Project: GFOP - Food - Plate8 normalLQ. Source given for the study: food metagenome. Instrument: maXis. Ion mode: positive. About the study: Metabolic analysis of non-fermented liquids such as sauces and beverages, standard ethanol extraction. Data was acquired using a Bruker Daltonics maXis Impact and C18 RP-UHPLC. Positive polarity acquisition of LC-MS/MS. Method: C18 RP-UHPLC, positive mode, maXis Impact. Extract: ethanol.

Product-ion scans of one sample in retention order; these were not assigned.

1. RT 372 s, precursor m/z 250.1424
peak_mz  I
201.113  3
180.098  6
179.093  66
152.066  3
151.061  47
150.054  100
136.038  17

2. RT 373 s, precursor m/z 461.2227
peak_mz  I
461.222  63
459.260  2
448.200  8
447.202  35
446.199  100
445.191  6
432.178  5
431.176  17
418.165  5
417.160  15
405.162  4
403.165  3
402.169  14
401.165  47
390.138  2
387.204  3
362.106  3
213.101  4
202.122  3

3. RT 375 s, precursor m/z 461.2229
peak_mz  I
461.223  58
448.197  7
447.202  36
446.199  100
445.192  9
432.179  6
431.176  20
418.164  5
417.161  18
405.161  5
403.167  3
402.168  16
401.166  47
390.135  3
362.107  5
213.101  4
202.121  4

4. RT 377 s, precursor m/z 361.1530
peak_mz  I
361.153  64
347.220  46
346.215  100
346.132  9
334.217  20
333.208  15
332.194  24
319.144  18
318.187  10
318.136  13
304.122  10
301.127  12
291.149  9
276.144  9
268.097  10
216.102  66
202.117  8
189.111  14
188.101  10
187.099  27
173.084  11
172.034  11

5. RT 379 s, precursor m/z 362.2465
peak_mz  I
362.248  100
360.343  6
346.215  20
346.167  11
345.153  23
344.148  10
317.118  5
306.135  6

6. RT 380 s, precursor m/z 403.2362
peak_mz  I
403.237  100
389.218  3
388.214  10
388.177  2
387.204  4
376.208  4
375.202  16
374.196  20
373.188  35
372.194  11
360.175  4
359.177  10
347.169  3
346.202  4
346.161  4
345.187  4
345.156  6
344.186  7
343.179  3
202.119  3
201.107  2
188.105  2

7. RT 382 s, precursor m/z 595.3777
peak_mz  I
459.280  15
437.231  27
416.263  16
415.260  31
393.244  16
393.209  35
390.245  20
389.244  100
371.230  63
360.209  23
349.183  15
345.219  48
343.241  14
327.201  44
323.256  16
274.172  19
252.159  21
230.147  57
208.135  39
177.112  20
133.084  42
89.060  30

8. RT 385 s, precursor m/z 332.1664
peak_mz  I
332.167  7
298.181  2
250.108  4
249.112  15
248.109  100
233.086  9
221.081  2
220.078  18
219.070  9
217.144  3
216.135  5
215.129  18
214.121  7
205.054  4
204.047  4
203.075  8
202.122  3
187.098  4
186.090  7
161.083  6
136.074  3
108.045  4

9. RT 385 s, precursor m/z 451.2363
peak_mz  I
451.236  100
449.270  2
449.234  2
438.222  2
437.217  12
436.213  38
435.251  2
434.250  10
423.203  2
422.191  4
421.180  3
408.175  4
407.174  9
406.184  2
359.177  2
316.151  9
315.149  37
259.148  4
258.146  5
242.118  2
198.159  2
197.152  7

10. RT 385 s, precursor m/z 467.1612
peak_mz  I
467.165  23
465.229  100
436.137  24
435.136  41
430.259  9
429.252  38
423.227  23
423.178  8
422.165  9
414.229  14
407.146  7
401.217  7
400.208  9
399.208  9
393.180  19
386.191  10
385.186  18
356.148  27
346.162  8
253.138  14
202.122  8
185.158  10

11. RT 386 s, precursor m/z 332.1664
peak_mz  I
332.168  5
318.147  3
298.179  2
250.107  4
249.112  13
248.109  100
233.085  9
220.078  20
219.070  11
216.133  5
215.130  21
214.121  8
205.055  4
204.048  5
203.076  9
202.120  3
187.097  5
186.091  8
162.090  3
161.083  7
136.076  5
108.044  5

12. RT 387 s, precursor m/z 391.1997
peak_mz  I
391.198  10
389.219  24
374.195  4
373.181  4
362.152  16
361.153  73
360.180  11
359.174  22
347.163  9
346.163  31
345.155  59
344.149  100
343.142  4
319.134  5
317.127  7
316.148  4
316.115  8
315.110  16
289.130  5
287.116  5
201.080  4
200.071  11

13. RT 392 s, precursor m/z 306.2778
peak_mz  I
306.278  100
294.140  4
293.139  12
290.150  2
266.144  2
265.145  9
251.123  2
250.122  23
236.192  2
214.124  2
196.166  2
187.101  3
171.105  4
168.136  2
154.126  2
98.060  9

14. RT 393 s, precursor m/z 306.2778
peak_mz  I
306.278  92
293.141  40
293.078  8
265.145  41
251.124  17
250.122  100
228.135  12
214.121  21
200.101  5
199.096  12
171.102  28

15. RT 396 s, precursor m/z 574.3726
peak_mz  I
437.235  13
417.274  25
405.244  11
393.209  17
392.261  10
391.259  60
383.231  14
373.250  31
372.238  11
361.216  14
350.224  12
349.182  11
347.233  31
345.253  19
319.238  20
275.180  11
253.167  14
231.155  34
209.141  100
177.112  10
133.086  29
89.060  17

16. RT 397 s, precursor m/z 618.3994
peak_mz  I
558.014  26
540.004  76
481.260  13
477.986  29
475.993  15
455.985  14
437.235  16
417.275  24
392.262  14
391.259  54
373.248  26
372.236  13
350.225  14
347.235  32
345.255  17
319.240  13
253.167  16
231.154  38
209.141  100
177.112  14
133.086  33
89.061  21

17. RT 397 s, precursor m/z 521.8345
peak_mz  I
519.362  7
479.312  7
461.310  7
437.233  8
435.290  7
417.275  12
393.210  9
392.263  13
391.259  88
374.250  7
373.249  29
349.186  7
347.231  29
346.255  8
345.257  14
328.212  6
319.238  34
306.199  8
231.156  24
209.142  100
133.085  16
89.061  25

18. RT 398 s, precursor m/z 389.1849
peak_mz  I
389.185  40
361.190  9
347.174  8
346.166  3
345.156  3
345.121  4
333.155  7
332.151  27
317.126  5
271.152  17
270.148  100
256.129  3
255.125  24
254.116  5
242.153  3
242.117  3
227.129  3
226.120  2
226.086  3
202.122  7
146.060  3
120.044  6

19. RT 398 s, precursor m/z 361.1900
peak_mz  I
361.189  6
348.173  3
347.170  20
346.167  100
345.159  7
329.164  5
318.132  10
317.128  41
316.120  3
302.150  2
301.132  2
289.132  7
173.083  2

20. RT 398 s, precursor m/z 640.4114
peak_mz  I
634.378  12
525.282  10
481.259  12
461.301  8
449.270  8
437.233  10
435.285  9
417.275  28
392.264  13
391.259  49
373.249  29
347.233  27
345.254  13
328.211  12
319.237  17
275.182  13
253.168  11
231.155  39
209.141  100
177.109  14
133.086  43
89.061  23

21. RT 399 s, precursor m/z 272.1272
peak_mz  I
270.315  100
257.104  12
241.085  9
216.106  12
201.115  23
173.084  6
159.190  5
158.190  33
156.172  8
105.072  6

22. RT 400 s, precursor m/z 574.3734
peak_mz  I
481.258  12
437.236  11
435.285  10
417.276  20
405.242  11
393.208  15
392.263  11
391.260  59
383.229  10
373.251  27
361.216  12
350.225  10
349.182  10
347.234  32
345.253  16
319.238  19
275.180  11
253.168  10
231.155  34
209.142  100
133.086  27
89.061  20

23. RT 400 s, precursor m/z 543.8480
peak_mz  I
461.298  8
437.233  8
435.285  11
417.275  21
392.261  15
391.260  66
373.248  23
349.177  7
347.235  42
345.255  18
328.714  7
328.213  8
320.242  8
319.237  24
306.198  13
253.168  7
244.132  8
231.153  32
209.142  100
177.113  10
133.086  30
89.060  19

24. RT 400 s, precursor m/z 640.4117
peak_mz  I
634.377  15
525.285  10
481.261  10
437.236  13
417.275  25
405.243  9
392.264  8
391.258  49
383.228  9
373.248  28
372.239  8
347.234  24
345.257  14
319.240  11
297.196  10
275.180  10
253.166  11
231.155  52
209.142  100
177.113  13
133.086  45
89.061  28

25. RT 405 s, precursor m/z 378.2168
peak_mz  I
333.133  6
307.190  8
306.185  55
292.166  20
291.162  100
290.152  11
276.136  3
262.117  3
247.129  3
226.159  3
215.133  3

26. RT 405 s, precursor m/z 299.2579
peak_mz  I
286.081  13
285.156  15
285.083  59
284.150  52
283.144  14
271.141  24
270.135  47
269.124  32
258.089  22
257.130  75
257.088  100
256.115  13
255.113  50
254.142  28
243.110  21
242.107  20
239.118  13
229.094  21
228.088  23
187.100  14
175.047  17
159.105  15

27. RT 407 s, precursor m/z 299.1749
peak_mz  I
299.173  4
286.087  6
285.081  44
282.111  3
268.077  3
259.085  4
258.089  16
257.087  100
257.024  3
255.114  4
242.063  8
228.084  5
224.105  5
187.099  6
186.090  3
175.045  15
174.095  3
172.075  4
159.106  10
158.093  3
145.089  4
144.080  5

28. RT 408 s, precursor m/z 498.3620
peak_mz  I
485.326  8
483.343  3
482.341  13
471.306  7
470.305  25
360.230  5
294.185  3
292.171  3
282.184  4
280.170  2
268.170  3
267.158  3
266.152  5
255.159  4
254.153  10
240.138  3
213.162  3
200.173  13
199.169  100
133.086  2
119.086  3
89.061  2

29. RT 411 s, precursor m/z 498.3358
peak_mz  I
498.336  100
484.315  4
483.313  9
482.306  1
470.301  3
469.293  9
468.289  27
306.184  1
295.188  2
294.186  3
292.169  3
282.183  2
281.176  3
280.171  2
270.185  4
269.176  3
268.171  3
266.154  3
255.159  2
254.154  8
229.157  6
159.080  1

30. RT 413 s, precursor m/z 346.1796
peak_mz  I
346.180  93
333.164  4
332.160  27
331.156  100
330.148  4
318.145  6
316.135  3
304.129  4
303.127  12
275.125  2
274.121  3

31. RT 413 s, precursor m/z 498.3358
peak_mz  I
498.336  100
496.317  4
483.310  11
469.291  11
468.291  26
440.161  7
375.261  6
331.240  6
294.185  7
292.173  7
282.184  5
282.147  4
280.170  7
270.184  5
269.175  6
268.171  6
267.157  4
266.150  5
254.151  10
229.156  4
201.141  8
195.003  13

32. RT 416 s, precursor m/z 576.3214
peak_mz  I
576.321  100
563.303  5
562.302  27
561.297  66
558.308  2
547.278  2
546.274  5
534.308  4
519.286  7
518.279  14
504.264  4
503.256  9
227.201  3

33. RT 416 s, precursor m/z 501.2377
peak_mz  I
501.235  35
499.338  18
499.238  10
498.333  23
486.214  6
484.229  16
483.225  19
474.339  7
471.188  14
469.290  6
468.292  5
442.220  9
440.198  5
428.202  33
427.201  100
426.194  16
412.179  5
399.201  7
280.166  5
265.145  5
202.124  9
195.004  8

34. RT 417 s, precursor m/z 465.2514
peak_mz  I
465.253  100
454.268  2
451.227  3
450.227  9
449.217  2
440.234  3
439.239  10
438.226  3
437.222  6
436.215  4
435.206  3
434.206  3
433.192  6
425.219  2
422.192  2
421.189  5
400.215  2
386.187  2
385.196  2
363.210  2
359.172  2
224.127  2

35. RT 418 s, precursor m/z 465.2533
peak_mz  I
465.254  100
462.277  4
451.235  4
450.220  6
439.240  10
437.221  8
435.204  4
434.197  5
433.194  14
405.191  3
247.088  5
188.106  3
145.102  3

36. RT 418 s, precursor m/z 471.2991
peak_mz  I
471.299  100
469.286  12
469.229  2
468.292  4
454.267  5
441.251  2
440.240  3
439.237  10
416.244  2
401.226  1
218.152  4
178.127  2

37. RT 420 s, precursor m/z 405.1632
peak_mz  I
405.162  24
391.143  34
390.139  100
376.118  26
375.116  98
363.151  8
362.145  26
360.091  8
358.163  8
357.158  35
348.125  7
347.120  19
342.134  10
329.166  11
314.143  11
220.079  7
218.063  15
205.055  64
188.105  8
187.099  53
186.092  18
158.096  10

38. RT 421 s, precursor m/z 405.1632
peak_mz  I
405.163  15
391.143  24
390.139  90
376.120  26
375.116  100
362.145  23
360.093  8
358.163  8
357.160  31
348.125  8
347.122  28
342.137  11
329.164  12
314.139  11
218.063  16
206.059  10
205.056  72
190.069  8
187.099  54
186.092  27
158.096  10
145.088  8

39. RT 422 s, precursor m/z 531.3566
peak_mz  I
531.357  100
529.334  90
516.341  7
515.257  12
515.226  14
500.352  11
500.196  31
498.339  6
498.219  6
476.300  6
475.294  23
338.219  6
312.197  7
296.203  7
282.179  6
254.152  6
230.154  16
228.137  6
227.201  10
216.142  10
204.142  6
178.123  17

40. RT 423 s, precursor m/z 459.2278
peak_mz  I
459.226  8
457.285  9
444.210  4
443.220  6
442.220  24
441.217  59
427.198  7
427.167  5
426.196  24
413.223  8
401.186  3
400.211  6
399.202  29
398.198  100
384.175  13
383.175  26
370.172  7
359.169  4
356.186  4
355.180  24
327.150  5
188.104  4

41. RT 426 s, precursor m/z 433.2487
peak_mz  I
402.230  7
401.222  36
387.200  25
386.198  100
385.191  15
374.198  7
372.179  9
371.175  37
370.199  6
369.197  14
361.191  21
357.159  14
347.172  6
346.168  18
344.153  8
343.143  6
240.139  6
225.116  6
215.128  12
200.108  20
188.108  6
172.113  8

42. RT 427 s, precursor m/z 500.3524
peak_mz  I
500.352  47
498.336  100
497.311  8
469.296  8
468.289  22
440.290  10
429.256  7
332.199  9
295.188  20
294.185  90
292.172  7
279.163  15
268.170  22
266.152  10
264.136  8
254.153  18
242.156  9
234.128  8
230.153  11
229.161  12
215.136  8
173.097  9

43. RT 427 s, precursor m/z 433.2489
peak_mz  I
402.228  10
401.220  25
387.204  28
386.198  100
385.194  20
372.180  11
371.176  43
369.197  14
362.192  8
361.193  18
357.161  20
346.169  15
343.140  9
216.137  14
216.105  8
215.130  24
202.124  14
201.079  14
200.107  12
187.100  9
178.122  10
174.092  8

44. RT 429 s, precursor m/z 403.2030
peak_mz  I
403.202  15
392.132  4
390.182  3
389.184  10
388.178  31
385.190  3
375.206  6
374.159  27
373.155  100
371.174  8
371.140  4
370.168  6
360.193  5
355.144  5
346.163  6
345.161  16
327.142  3
313.130  3
214.121  3
203.091  4
202.087  14
187.097  4

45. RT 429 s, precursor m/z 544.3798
peak_mz  I
544.378  100
542.363  58
541.349  18
530.358  2
524.349  5
514.331  3
500.347  3
499.337  5
498.338  13
484.317  5
392.260  4
358.218  3
332.203  5
307.194  3
296.199  2
275.203  3
268.169  2
254.157  6
201.144  3
145.101  3
133.086  2
89.062  2

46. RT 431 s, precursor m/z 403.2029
peak_mz  I
403.199  8
388.178  14
387.254  9
386.247  15
386.204  9
378.111  17
377.106  100
374.247  13
374.154  11
373.158  41
372.233  15
358.214  8
349.107  28
344.186  8
324.154  11
228.139  42
226.119  9
213.117  8
200.110  22
185.083  11
133.065  20
105.070  12

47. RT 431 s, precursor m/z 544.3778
peak_mz  I
544.378  100
542.362  66
542.268  6
541.354  24
514.367  7
500.346  7
499.346  11
498.342  10
485.267  7
482.347  7
450.273  6
394.271  17
393.264  34
379.248  18
378.244  76
364.229  8
292.174  6
282.188  5
254.158  8
242.149  9
230.156  7
202.124  7

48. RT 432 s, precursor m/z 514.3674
peak_mz  I
514.369  13
500.354  4
499.341  3
482.341  5
468.327  7
360.230  3
354.244  6
296.192  3
295.188  21
294.185  100
293.176  3
292.167  3
280.165  6
279.162  27
278.154  7
268.171  8
264.138  5
250.124  3
248.143  3
234.128  8
230.154  7
215.130  3

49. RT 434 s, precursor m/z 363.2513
peak_mz  I
363.249  100
361.196  5
317.172  15
316.170  8
283.155  7
282.147  8
268.129  6
267.124  7
202.123  5
109.076  7

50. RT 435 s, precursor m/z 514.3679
peak_mz  I
514.369  16
512.348  7
511.336  13
499.342  6
483.337  4
482.346  6
481.136  8
468.327  9
355.216  5
354.241  7
296.192  4
295.190  21
294.186  100
292.170  6
280.167  6
279.161  29
268.168  9
266.156  5
264.136  5
250.122  4
234.127  9
230.155  11

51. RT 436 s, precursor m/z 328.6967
peak_mz  I
328.694  16
311.112  18
303.149  16
301.167  100
301.133  12
293.151  28
287.150  54
286.143  27
279.137  24
273.137  14
272.130  20
265.122  12
202.124  18
178.122  31
162.092  15
150.094  18
149.086  18
137.086  19
119.087  29
110.063  15
109.053  38
95.088  16

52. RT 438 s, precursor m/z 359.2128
peak_mz  I
359.213  18
346.196  3
345.192  23
344.189  100
343.181  3
330.170  4
329.165  19
317.198  8
316.193  33
302.174  2
302.139  3
301.170  9
288.129  2
274.148  3

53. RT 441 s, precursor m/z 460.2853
peak_mz  I
460.286  40
430.240  6
413.220  3
402.240  5
386.202  4
299.188  4
298.179  19
297.167  19
296.166  100
283.153  9
282.149  32
281.140  6
268.169  6
268.133  4
267.129  3
255.161  5
240.137  7
166.131  6
165.128  62
163.112  15
137.134  6
137.097  15

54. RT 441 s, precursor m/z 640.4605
peak_mz  I
637.341  3
623.436  2
623.310  3
622.300  3
323.258  3
298.245  14
297.244  72
295.224  6
256.233  3
255.229  7
253.209  3
252.205  13
251.201  100
228.205  4
227.202  6
221.140  3
185.157  2
177.111  6
149.131  3
133.087  12
109.101  3
89.057  4

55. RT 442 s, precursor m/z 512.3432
peak_mz  I
512.337  20
510.335  34
509.316  4
498.332  9
495.309  4
468.329  4
321.208  5
320.201  13
306.185  3
295.188  5
294.185  34
279.160  12
230.157  4
228.204  18
227.202  100
227.154  3
209.143  4
202.125  4
177.112  5
163.150  3
133.085  9
89.059  3

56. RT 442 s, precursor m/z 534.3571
peak_mz  I
532.374  7
531.356  9
500.354  6
323.261  7
307.267  12
252.207  6
251.200  20
244.132  6
240.206  7
239.200  44
231.158  6
230.113  5
228.203  12
227.201  100
227.164  6
214.084  5
209.142  13
191.127  5
190.125  15
177.116  5
133.092  6
89.062  10

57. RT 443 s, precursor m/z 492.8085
peak_mz  I
479.266  18
478.263  34
464.249  4
463.242  8
463.199  3
341.208  3
323.260  4
307.261  4
240.200  4
239.201  29
239.173  3
228.205  17
227.202  100
202.123  4
155.073  4
133.087  5
111.041  3
99.045  4
89.061  3

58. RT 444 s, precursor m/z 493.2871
peak_mz  I
493.285  100
480.267  1
479.265  11
478.262  27
466.262  1
465.248  1
464.243  5
463.237  6
450.237  1
435.201  1
434.199  2
391.255  1
389.219  1
307.266  1
262.126  1
240.204  1
239.202  6
228.204  3
227.202  17
133.085  1
123.116  1
89.062  1

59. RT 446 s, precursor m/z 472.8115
peak_mz  I
228.204  18
227.201  100
202.121  2
183.174  2
133.085  7
89.061  5

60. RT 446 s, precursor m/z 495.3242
peak_mz  I
493.285  100
480.262  4
479.267  8
478.265  36
464.242  8
463.238  10
463.208  8
450.271  4
435.215  3
274.177  3
260.164  20
259.159  5
239.203  4
229.207  3
228.204  12
227.201  88
202.118  3
166.091  3
133.087  6
95.086  3
89.063  4
87.044  3

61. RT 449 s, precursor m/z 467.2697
peak_mz  I
467.270  100
454.253  2
453.249  15
452.246  40
452.157  1
439.234  2
438.227  4
437.223  11
424.215  1
411.181  1
369.169  2
309.145  1
228.205  1
227.200  14

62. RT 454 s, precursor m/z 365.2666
peak_mz  I
365.267  100
334.140  5
307.266  13

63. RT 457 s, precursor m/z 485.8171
peak_mz  I
484.313  5
483.304  11
452.296  6
437.234  3
395.187  2
393.203  3
254.220  24
253.217  100
249.111  2
231.104  3
209.191  3
207.101  11
196.087  3
191.180  3
165.091  3
135.116  4
133.087  8
121.104  4
109.101  4
95.084  3
89.061  3
81.070  3
